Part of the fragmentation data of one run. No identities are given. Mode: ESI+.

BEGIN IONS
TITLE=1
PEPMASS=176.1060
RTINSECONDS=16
70.071 999
71.073 44
84.084 40
98.064 102
113.075 553
114.059 72
116.076 80
130.099 43
159.079 120
END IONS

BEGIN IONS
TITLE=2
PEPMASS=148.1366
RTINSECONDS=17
84.050 545
84.086 999
85.093 41
86.999 180
87.049 60
100.029 58
100.118 44
105.007 101
118.039 55
128.023 59
148.137 415
END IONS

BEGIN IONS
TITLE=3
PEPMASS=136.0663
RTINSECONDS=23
82.018 41
91.058 104
92.029 198
93.049 126
94.044 100
107.052 47
110.038 116
119.039 999
121.043 89
136.065 370
END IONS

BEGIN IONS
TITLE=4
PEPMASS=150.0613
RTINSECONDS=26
61.017 85
68.988 322
69.988 42
74.030 55
82.018 218
84.049 404
84.086 46
85.054 74
86.997 865
87.999 121
96.993 282
100.029 190
105.007 999
106.008 172
110.013 324
110.038 135
118.039 121
119.041 40
123.018 302
124.017 56
124.998 95
128.023 539
129.022 105
133.037 57
133.055 134
135.034 126
146.033 185
END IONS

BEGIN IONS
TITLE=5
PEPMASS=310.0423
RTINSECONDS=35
84.085 103
86.101 92
110.075 56
119.054 70
126.061 56
129.109 60
130.089 97
132.105 63
136.079 221
138.058 82
147.116 70
153.044 72
160.081 127
162.017 49
162.057 89
194.027 53
201.983 140
219.994 585
223.985 50
224.036 53
232.010 54
238.004 999
238.064 84
239.005 84
246.036 48
254.053 49
256.015 497
257.018 69
END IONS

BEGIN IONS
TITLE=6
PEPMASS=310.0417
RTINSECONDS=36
84.085 107
95.064 59
110.077 107
130.090 102
132.103 60
136.079 314
138.058 71
150.057 93
152.077 59
160.079 113
162.057 115
176.025 92
184.054 74
194.035 105
201.981 173
210.061 66
218.032 74
219.994 688
223.987 63
236.044 75
238.004 999
239.006 134
250.021 87
254.055 123
255.056 59
256.014 385
264.029 70
265.188 100
END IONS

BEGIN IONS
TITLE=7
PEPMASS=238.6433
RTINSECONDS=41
70.070 57
84.051 96
84.086 447
86.102 93
91.058 67
108.048 67
110.028 83
110.076 66
123.047 54
126.057 58
129.103 153
130.089 381
134.063 118
136.048 74
136.080 181
141.108 105
144.048 57
146.062 165
147.069 64
147.114 127
150.058 999
161.048 55
162.056 243
177.107 57
178.053 81
179.058 55
185.933 80
187.042 59
END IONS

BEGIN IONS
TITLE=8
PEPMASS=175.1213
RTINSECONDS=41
70.071 188
104.053 92
105.059 41
105.074 94
113.076 54
115.058 367
116.054 91
117.061 294
130.071 79
131.055 53
132.048 93
132.083 252
133.052 122
133.067 132
142.069 145
143.075 62
144.048 46
159.035 45
159.070 305
160.079 999
161.082 49
END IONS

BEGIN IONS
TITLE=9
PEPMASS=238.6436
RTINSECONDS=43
70.072 77
84.048 103
84.085 399
86.102 166
91.056 86
109.033 79
119.053 120
123.048 95
129.106 166
130.090 311
132.048 131
133.058 100
134.062 121
136.079 259
137.077 66
144.044 56
146.062 123
146.100 59
147.115 154
150.058 999
151.063 60
160.080 75
162.057 402
165.062 67
167.923 59
178.054 61
183.913 65
193.100 60
END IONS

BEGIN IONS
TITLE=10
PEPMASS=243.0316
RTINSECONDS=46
84.086 137
86.102 77
116.053 114
120.085 90
129.106 63
130.090 77
132.047 63
133.057 53
134.064 260
144.049 130
150.058 88
151.060 88
162.057 999
163.062 84
172.010 140
185.042 48
188.039 64
189.015 50
190.021 197
199.043 56
200.006 73
207.024 47
208.032 280
218.016 106
219.994 62
226.040 166
236.025 128
238.003 56
END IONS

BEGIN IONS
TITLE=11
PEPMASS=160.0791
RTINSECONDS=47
79.059 71
89.043 255
91.060 94
94.046 68
95.055 80
103.059 90
104.054 129
105.050 130
105.073 216
106.070 97
107.053 181
115.058 999
116.054 410
117.061 559
130.069 312
131.052 80
131.076 158
132.050 96
132.084 373
133.056 337
134.061 107
140.053 67
141.059 71
142.068 274
143.076 314
144.050 156
158.064 65
160.079 789
END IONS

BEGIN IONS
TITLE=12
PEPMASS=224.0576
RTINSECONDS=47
106.069 45
116.053 117
134.063 216
144.048 204
162.058 999
163.061 73
164.037 92
END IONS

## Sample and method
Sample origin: Mus musculus
Acquired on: impact
Run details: latitude and longitude as deposited: 32.84 N, 117.26 W; extract: 50% methanol; health: Chagas disease (infected); method: LC-MS C18 positive ESI, maXis Impact; time: day 35 post-infection; material: feces; treatment: Trypanosoma cruzi infection (CL+Luc); infection phase: post
Tags: Chagas, fecal, Trypanosoma cruzi
Accession: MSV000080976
